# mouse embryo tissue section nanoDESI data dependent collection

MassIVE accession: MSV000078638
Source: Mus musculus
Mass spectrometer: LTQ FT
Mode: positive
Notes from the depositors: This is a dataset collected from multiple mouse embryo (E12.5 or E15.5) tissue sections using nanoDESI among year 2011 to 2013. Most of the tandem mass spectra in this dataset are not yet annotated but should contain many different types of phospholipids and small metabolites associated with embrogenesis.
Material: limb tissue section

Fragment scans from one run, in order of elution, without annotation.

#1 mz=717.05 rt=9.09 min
657.432:100 656.597:71 658.362:39 533.430:19 655.590:12 659.434:11 534.555:7 704.965:7 589.741:6 688.438:6 590.566:6 698.395:6 593.406:6 599.833:6 532.478:5 672.421:5 683.596:4 697.421:4

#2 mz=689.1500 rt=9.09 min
629.398:100 630.390:45 631.397:28 628.524:19 687.535:11 506.587:9 645.168:9 671.546:8 616.874:7 507.444:7 672.488:7 570.463:6 406.303:6 647.184:6 669.897:5 405.448:5 565.624:5 543.501:5 542.450:5 564.493:4 616.010:4 504.866:4

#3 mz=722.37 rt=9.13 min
597.493:100 598.482:39 663.390:22 661.456:16 662.481:12 575.522:11 596.598:9 704.617:7 599.425:6 660.845:5 703.495:5 539.414:4

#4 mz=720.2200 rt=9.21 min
597.481:100 463.353:23 675.587:16 659.277:12 689.686:12 437.409:11 596.248:11 662.656:9 700.704:8 464.410:8 661.689:8 573.894:7 622.750:7 462.506:6 402.007:6 321.256:6 595.432:6 673.529:6 465.423:6 677.327:6 575.527:6 682.512:6

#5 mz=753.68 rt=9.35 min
695.570:100 571.480:34 693.460:19 694.743:17

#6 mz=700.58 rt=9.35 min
641.410:100 642.424:30 640.498:23 517.482:15 575.565:14 518.545:7 574.758:5

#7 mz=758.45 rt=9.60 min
698.436:100 697.665:19 574.562:16 699.429:11

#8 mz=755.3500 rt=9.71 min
695.404:100 696.440:35 571.559:19 572.548:9 630.454:4

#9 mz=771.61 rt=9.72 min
711.421:100 646.414:13 486.356:11 466.378:9 587.461:9 485.326:8 647.559:8 465.345:8 727.574:6 487.371:5

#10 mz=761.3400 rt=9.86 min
701.468:100 717.405:28 700.289:23 637.538:19 506.323:19 504.383:14 702.689:11 478.364:9 718.543:8 413.284:8 636.495:8 480.401:8 578.280:7 577.206:7 619.624:6 719.415:6 441.458:5 673.499:5 505.354:5 439.420:5 415.019:5 479.501:4

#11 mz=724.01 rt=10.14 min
599.582:100 600.520:43 577.544:17 598.805:16 578.544:8 441.395:5 665.482:4 664.670:4

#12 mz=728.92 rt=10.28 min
670.422:100 669.286:95 546.471:22 545.431:14 605.636:9 603.461:8 711.758:6 699.370:6 524.545:5 604.619:4

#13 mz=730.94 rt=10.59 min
670.344:100 671.384:45 672.433:21 669.306:15 712.101:13 546.517:11 547.541:11 605.498:10 685.913:9 713.584:8 663.645:7 607.784:6 548.487:6 654.013:5 687.064:4 673.179:4 585.147:4 545.623:4 606.656:4 525.100:4

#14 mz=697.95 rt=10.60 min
573.496:100 574.478:37 551.607:35 639.301:28 572.415:15 637.329:13 638.333:10 680.141:9 552.621:9 653.045:7 415.341:5 679.043:5 515.581:5

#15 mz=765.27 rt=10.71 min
641.571:100 721.580:34 706.184:23 508.580:22 640.431:19 746.628:17 705.305:15 619.348:14 720.496:13 581.439:12 482.378:12 642.667:11 480.388:9 301.338:8 401.851:8 496.331:8 510.369:7 707.010:7 728.115:7 747.484:6 723.729:6 415.423:6

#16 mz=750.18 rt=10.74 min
625.510:100 626.488:44 690.569:17 603.507:16 691.590:15 732.625:7 566.513:6 602.618:6 441.463:6 731.086:6 638.241:5 689.773:5 706.372:5 705.080:5

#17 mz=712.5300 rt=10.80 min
587.523:100 653.410:39 588.580:37 589.473:36 654.518:29 652.365:19 529.439:12 669.360:11 565.729:10 596.073:7 639.501:6 530.392:5 577.704:5 593.459:5 635.456:5 655.353:4 638.190:4

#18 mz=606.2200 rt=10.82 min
560.369:100 547.700:80 546.343:65 561.452:52 483.444:49 549.109:43 545.019:42 414.140:35 587.783:30 568.967:28 430.322:28 589.147:26 489.965:25 494.236:24 479.264:22 481.585:22 495.083:21 570.671:21 478.079:19 563.377:18 435.035:18 489.051:18

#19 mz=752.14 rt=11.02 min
627.388:100 732.642:27 693.052:22 733.805:20 734.985:11 694.201:10 570.677:10 628.473:9 571.639:9 605.813:9 676.969:8 588.671:8 708.565:5 448.506:5 467.303:4 707.964:4 498.380:4 692.120:4

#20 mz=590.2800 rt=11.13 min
544.322:100 545.400:20 531.415:19 522.188:12 530.549:8 479.152:6 529.465:6 463.461:5 543.721:5 572.983:4

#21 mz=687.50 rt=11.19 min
629.349:100 627.343:95 628.368:41 505.446:26 563.439:17 562.446:13 670.078:13 503.401:12 669.142:11 668.187:11 564.344:10 644.226:9 504.433:8 642.253:8 670.960:6 626.272:6 539.129:6 541.111:6 540.151:5 643.107:5 574.159:5 641.323:5

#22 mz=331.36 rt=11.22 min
273.062:100 287.259:40 273.939:33 204.941:28 150.913:27 187.101:25 312.092:21 313.119:21 184.872:21 288.246:13 271.168:12 117.925:11 176.795:9 308.095:8 219.201:8 261.032:4

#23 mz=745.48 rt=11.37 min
685.365:100 686.391:19 621.548:11

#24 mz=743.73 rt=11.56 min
683.464:100 685.390:51 684.445:46 559.438:9 682.834:8 619.540:7 560.517:5 618.463:5 561.407:5

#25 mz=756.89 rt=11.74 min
697.466:100 696.615:34 698.453:34 573.534:19 574.495:6 572.562:5

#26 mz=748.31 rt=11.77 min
623.570:100 463.291:34 649.562:33 688.346:25 704.409:19 624.567:19 689.414:15 465.397:12 705.499:10 464.349:9 650.609:8 622.950:7 729.364:6 601.644:4

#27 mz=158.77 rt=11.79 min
129.903:100 89.057:56 113.969:39 101.971:38 141.119:18 98.971:11 82.079:11 112.127:10 139.989:10 53.982:10 102.947:10 131.163:9 84.050:9 57.037:6 97.059:6 71.906:4 127.002:4

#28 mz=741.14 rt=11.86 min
616.472:100 682.459:50 681.402:39 437.418:20 617.621:20 485.165:11 465.423:5 698.445:5 463.505:4

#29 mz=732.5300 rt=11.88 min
674.864:100 673.655:89 607.374:89 541.821:79 585.142:53 672.823:40 608.453:37 615.965:34 714.665:32 645.357:31 689.505:29 675.754:28 633.492:24 688.224:23 671.098:22 672.125:22 658.900:20 477.467:19 448.171:19 585.933:19 617.036:19 465.218:18

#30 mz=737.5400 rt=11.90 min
679.372:100 613.486:100 614.641:41 695.533:35 680.351:32 555.490:17 678.586:15 726.138:13 719.942:9 554.260:8 664.262:7 675.947:7 569.564:7 706.286:7 720.758:6 533.467:6 691.888:6 694.463:6 616.668:5 649.475:5 531.616:5 662.180:5

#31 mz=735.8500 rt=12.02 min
677.454:100 675.336:61 718.122:60 676.338:55 693.516:31 703.618:29 691.483:27 690.207:25 716.453:25 480.436:23 692.285:23 612.477:22 452.304:22 674.359:21 700.242:21 666.716:20 589.253:20 617.784:18 673.360:17 611.519:17 721.200:17 479.307:17

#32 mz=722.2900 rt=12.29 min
599.534:100 597.488:41 598.505:17 663.404:14 577.691:11 664.416:10 661.285:9 576.886:5

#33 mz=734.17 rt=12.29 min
673.384:100 674.396:53 675.324:51 478.304:18 609.468:16 700.491:15 716.496:14 676.511:14 608.417:12 634.517:12 691.499:12 413.329:9 715.447:9 448.270:8 549.501:8 635.490:8 622.278:7 647.337:7 550.466:7 610.518:7 480.316:7 479.357:6

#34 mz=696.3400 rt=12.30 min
571.556:100 570.814:22 549.602:11 637.422:5 636.393:4

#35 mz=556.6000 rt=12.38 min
527.165:100 528.203:28 451.312:15 538.269:11 431.329:11 305.140:8 537.424:7 433.315:6 539.201:6 499.437:6 511.111:5 509.445:4 497.293:4 452.304:4

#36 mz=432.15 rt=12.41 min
403.231:100 404.339:15 402.241:12 327.159:7 405.319:7 341.255:5

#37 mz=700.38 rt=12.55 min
641.456:100 642.513:34 640.459:30 575.542:21 518.484:11 517.417:11 576.502:5 553.601:4 658.992:4

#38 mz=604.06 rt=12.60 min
545.428:100 546.451:70 347.251:49 585.596:46 557.282:45 587.361:38 488.968:37 584.789:35 492.150:33 547.517:32 476.764:32 543.754:31 558.700:31 378.195:31 377.390:29 548.253:28 470.948:28 458.138:27 561.299:26 279.232:25 410.485:23 493.476:22

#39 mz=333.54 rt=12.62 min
261.046:100 240.282:37 287.263:27 186.949:23 305.031:20 315.236:19 208.211:18 288.353:18 316.277:16 206.126:16 207.079:14 290.285:13 262.119:10 306.245:10 272.320:9 289.069:9 273.213:9 275.324:8 278.224:8 201.229:6 215.227:6 228.932:6

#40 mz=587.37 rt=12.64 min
305.142:100 527.382:41 528.338:18 542.321:17 462.453:15 568.363:15 541.312:14 529.290:13 463.422:12 560.292:12 559.240:12 569.385:9 430.198:9 558.300:9 556.330:8 431.311:8 540.320:7 570.523:7 514.353:6 543.510:5 416.276:5 403.233:5

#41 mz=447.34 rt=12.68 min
419.198:100 389.241:61 430.429:49 418.220:48 420.329:41 272.003:34 428.359:27 429.277:26 374.261:23 414.415:22 196.773:21 360.256:20 387.288:18 329.234:18 404.283:17 405.225:14 391.102:14 331.376:14 321.357:14 330.094:13 334.151:13 344.929:12

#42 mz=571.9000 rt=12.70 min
544.359:100 389.180:84 543.300:62 542.270:31 456.115:28 513.146:21 511.387:21 455.053:21 498.308:20 554.462:20 513.997:19 510.438:16 527.544:14 512.136:13 446.316:13 525.433:12 526.545:11 500.387:10 453.134:9 454.011:9 499.304:9 305.227:8

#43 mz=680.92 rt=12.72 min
652.250:100 653.276:33 576.271:11 430.208:8 429.119:6 624.239:5

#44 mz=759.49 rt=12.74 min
699.489:100 698.633:19 575.540:14 700.582:4

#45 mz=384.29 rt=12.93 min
326.353:100 287.242:97 268.053:96 366.088:93 327.232:73 325.405:62 254.019:54 269.058:50 323.709:44 355.230:40 340.031:38 271.204:38 272.877:37 260.154:37 153.993:36 214.183:33 348.708:31 192.148:30 356.142:28 249.117:27 272.201:25 302.939:24

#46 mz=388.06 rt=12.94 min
264.156:100 329.310:50 271.982:33 369.416:33 205.018:29 370.188:22 275.002:20 361.031:16 359.337:15 355.272:15 164.980:15 199.183:14 358.228:13 177.046:12 197.091:11 292.947:9 327.090:7 259.823:7 218.132:7 120.957:7 290.895:6 263.103:5

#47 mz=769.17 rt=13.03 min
710.536:100 709.472:70 645.618:31 485.332:25 465.331:24 726.489:19 725.515:18 586.586:10 727.565:9 644.486:8 564.552:7 463.406:7 563.488:5 486.371:5 585.582:4

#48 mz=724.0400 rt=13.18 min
599.511:100 577.623:14 598.523:12 664.412:5 663.332:5

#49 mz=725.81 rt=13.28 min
600.573:100 666.495:98 601.520:28 578.694:17 665.392:16 599.833:15 542.657:8 681.436:4 579.666:4

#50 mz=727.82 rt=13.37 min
699.245:100 653.302:50 700.280:30 623.362:29 667.437:24 655.347:20 669.528:18 654.289:13 602.247:12 624.383:11 373.172:11 609.276:10 509.312:9 563.309:9 668.496:8 477.327:8 430.263:8 433.317:7 607.235:7 370.303:7 555.382:6 305.244:6

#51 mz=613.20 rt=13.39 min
489.393:100 553.299:26 595.300:25 594.449:18 568.216:18 330.170:16 555.273:15 567.120:14 488.227:14 554.201:14 374.120:11 490.336:10 331.283:10 552.460:8 596.245:8 569.196:7 570.134:7 421.199:7 566.120:7 551.558:7 305.225:7 487.333:6

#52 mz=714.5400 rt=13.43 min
685.206:100 655.567:95 641.402:66 695.612:65 595.601:56 463.245:52 654.007:52 686.196:50 609.226:46 598.932:43 596.954:39 479.365:39 613.422:37 639.334:37 508.126:36 657.358:35 597.850:34 683.332:34 681.355:32 682.404:31 437.180:30 654.618:28

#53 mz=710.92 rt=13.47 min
682.265:100 683.354:43 651.529:42 652.516:37 593.953:34 681.152:30 677.305:28 430.177:27 691.415:25 679.320:25 427.431:22 593.040:20 692.463:19 664.443:19 637.374:18 594.898:18 650.723:17 673.304:17 663.274:16 684.409:15 584.244:15 473.526:13

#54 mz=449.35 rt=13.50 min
430.300:100 391.245:76 389.233:67 390.171:65 337.235:60 198.972:46 338.673:36 392.101:32 402.276:27 431.428:27 372.076:26 273.123:24 362.444:22 295.218:21 329.980:21 405.335:19 198.092:18 257.058:17 404.023:17 350.961:16 332.068:15 215.199:14

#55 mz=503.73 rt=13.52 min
445.366:100 443.227:90 444.504:37 485.296:31 458.052:24 486.259:18 379.280:17 356.091:15 460.283:13 471.457:10 380.292:9 378.223:8 461.114:8 447.252:8 484.668:7 180.986:7 387.271:7 459.264:7 391.091:7 280.353:6 389.322:6 441.463:5

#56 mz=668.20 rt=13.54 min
543.448:100 542.488:77 545.484:71 609.288:58 650.137:50 544.487:44 649.153:41 651.370:36 519.988:31 610.405:28 623.182:24 622.234:21 608.171:18 621.057:16 624.261:16 625.009:15 607.166:15 599.758:12 555.169:12 556.040:12 522.205:12 650.764:12

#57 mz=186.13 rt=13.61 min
169.170:100 167.152:88 149.169:44 126.041:30 139.142:22 140.834:21 108.978:14 100.039:11 124.917:7 82.024:5 157.107:5 106.972:5

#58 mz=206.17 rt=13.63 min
179.127:100 187.116:90 189.099:52 188.069:30 161.197:22 149.120:18 128.095:16 145.049:13 151.133:10 150.147:10 135.054:9 147.054:8 171.079:8 140.041:8 87.003:7 158.986:6 84.893:6 121.082:6 95.133:6 133.147:6 109.131:5 93.018:4

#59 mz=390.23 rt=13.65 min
371.264:100 264.197:100 373.377:49 347.208:39 357.375:33 372.668:28 251.299:27 343.106:16 295.280:15 340.087:15 296.956:12 190.991:11 190.112:10 292.924:9 232.168:8 354.327:6

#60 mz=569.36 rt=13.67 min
542.232:100 511.139:78 549.852:73 510.320:70 465.353:66 541.194:64 524.378:57 511.988:50 527.492:36 281.776:34 399.342:33 456.245:31 506.853:28 539.343:27 514.066:24 551.591:24 444.100:23 525.189:21 550.461:21 245.120:21 305.311:20 288.137:19

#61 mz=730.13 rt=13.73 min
669.424:100 670.418:46 671.358:12 605.513:10 545.492:8 546.488:8 711.929:6 711.084:5

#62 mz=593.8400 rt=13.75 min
575.545:100 534.473:65 525.135:54 549.137:52 533.473:45 574.457:42 535.245:35 547.403:31 519.478:30 404.104:21 506.329:20 476.907:20 476.255:19 435.305:19 554.524:19 550.538:17 446.101:17 548.310:17 560.432:16 532.432:16 480.984:16 546.462:16

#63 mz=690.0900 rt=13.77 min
629.317:100 630.361:34 631.365:19 505.322:18 506.367:6 672.486:5
